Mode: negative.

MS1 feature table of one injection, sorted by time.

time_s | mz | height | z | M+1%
33 | 316.879 | 8.7e0 | - | -
34 | 216.828 | 1.1e1 | - | -
34 | 394.839 | 9.4e0 | - | -
35 | 115.922 | 4.1e0 | - | -
36 | 140.901 | 1.1e1 | - | -
37 | 242.873 | 6.1e0 | - | -
37 | 529.648 | 6.1e0 | - | -
39 | 142.899 | 1.4e1 | - | -
39 | 342.854 | 1.0e1 | - | -
61 | 112.988 | 1.5e1 | - | -
67 | 140.903 | 1.1e1 | - | -
67 | 154.901 | 9.9e0 | - | -
68 | 302.795 | 1.4e1 | - | -
70 | 305.778 | 1.0e1 | - | -
72 | 594.680 | 9.9e0 | - | -
75 | 102.936 | 6.9e0 | - | -
77 | 579.027 | 1.3e1 | - | -
77 | 140.897 | 9.8e0 | - | -
79 | 510.055 | 8.0e0 | - | -
81 | 376.806 | 1.1e1 | - | -
83 | 519.993 | 1.2e1 | - | -
85 | 419.917 | 1.6e1 | - | -
85 | 190.891 | 1.3e1 | - | -
85 | 179.049 | 1.2e1 | - | -
85 | 490.888 | 9.6e0 | - | -
86 | 558.850 | 9.1e0 | - | -
88 | 308.787 | 1.6e1 | - | -
88 | 801.025 | 1.5e1 | - | -
88 | 149.984 | 1.3e1 | - | -
88 | 160.005 | 1.2e1 | - | -
90 | 142.900 | 8.1e0 | - | -
93 | 633.841 | 9.1e0 | - | -
94 | 301.792 | 1.3e1 | - | -
94 | 454.134 | 9.1e0 | - | -
96 | 495.952 | 1.3e1 | - | -
97 | 140.899 | 1.6e1 | - | -
98 | 148.898 | 1.1e1 | - | -
98 | 116.928 | 9.1e0 | - | -
99 | 458.885 | 1.6e1 | - | -
99 | 271.929 | 1.6e1 | - | -
99 | 452.039 | 1.1e1 | - | -
100 | 144.899 | 1.5e1 | - | -
100 | 443.867 | 1.1e1 | - | -
101 | 115.001 | 1.5e1 | - | -
102 | 185.968 | 1.2e1 | - | -
107 | 102.947 | 8.1e0 | - | -
108 | 480.000 | 1.2e1 | - | -
112 | 392.836 | 1.0e1 | - | -
114 | 188.890 | 1.0e1 | - | -
115 | 344.870 | 9.1e0 | - | -
116 | 143.898 | 1.3e1 | - | -
116 | 145.898 | 7.1e0 | - | -
116 | 239.882 | 6.1e0 | - | -
117 | 142.899 | 1.3e1 | - | -
117 | 116.930 | 1.0e1 | - | -
118 | 306.782 | 1.7e1 | - | -
119 | 305.797 | 1.6e1 | - | -
119 | 270.866 | 8.1e0 | - | -
119 | 184.892 | 7.7e0 | - | -
122 | 190.887 | 1.2e1 | - | -
123 | 218.832 | 1.1e1 | - | -
123 | 344.862 | 9.8e0 | - | -
125 | 307.785 | 1.6e1 | - | -
125 | 429.805 | 7.1e0 | - | -
130 | 304.931 | 1.6e1 | - | -
130 | 113.023 | 7.1e0 | - | -
130 | 613.143 | 6.1e0 | - | -
132 | 187.888 | 9.1e0 | - | -
132 | 216.827 | 7.1e0 | - | -
132 | 116.931 | 7.1e0 | - | -
133 | 142.897 | 1.2e1 | - | -
133 | 148.905 | 8.4e0 | - | -
134 | 270.873 | 9.1e0 | - | -
140 | 220.831 | 1.4e1 | - | -
144 | 401.815 | 7.1e0 | - | -
145 | 578.872 | 1.1e1 | - | -
147 | 407.003 | 1.6e1 | - | -
147 | 146.939 | 9.1e0 | - | -
149 | 137.008 | 1.5e1 | - | -
151 | 214.832 | 6.1e0 | - | -
153 | 429.810 | 7.8e0 | - | -
155 | 308.786 | 1.6e1 | - | -
155 | 303.795 | 9.2e0 | - | -
160 | 306.081 | 9.7e0 | - | -
162 | 752.769 | 4.1e0 | - | -
167 | 137.011 | 1.5e1 | - | -
168 | 216.823 | 8.0e0 | - | -
169 | 301.784 | 1.1e1 | - | -
172 | 142.898 | 1.4e1 | - | -
173 | 145.898 | 1.3e1 | - | -
173 | 187.888 | 1.0e1 | - | -
173 | 364.732 | 9.4e0 | - | -
173 | 437.040 | 6.1e0 | - | -
174 | 303.790 | 1.2e1 | - | -
174 | 116.930 | 1.1e1 | - | -
174 | 299.795 | 1.0e1 | - | -
174 | 115.925 | 6.1e0 | - | -
177 | 240.869 | 1.1e1 | - | -
177 | 310.793 | 1.0e1 | - | -
177 | 216.829 | 8.1e0 | - | -
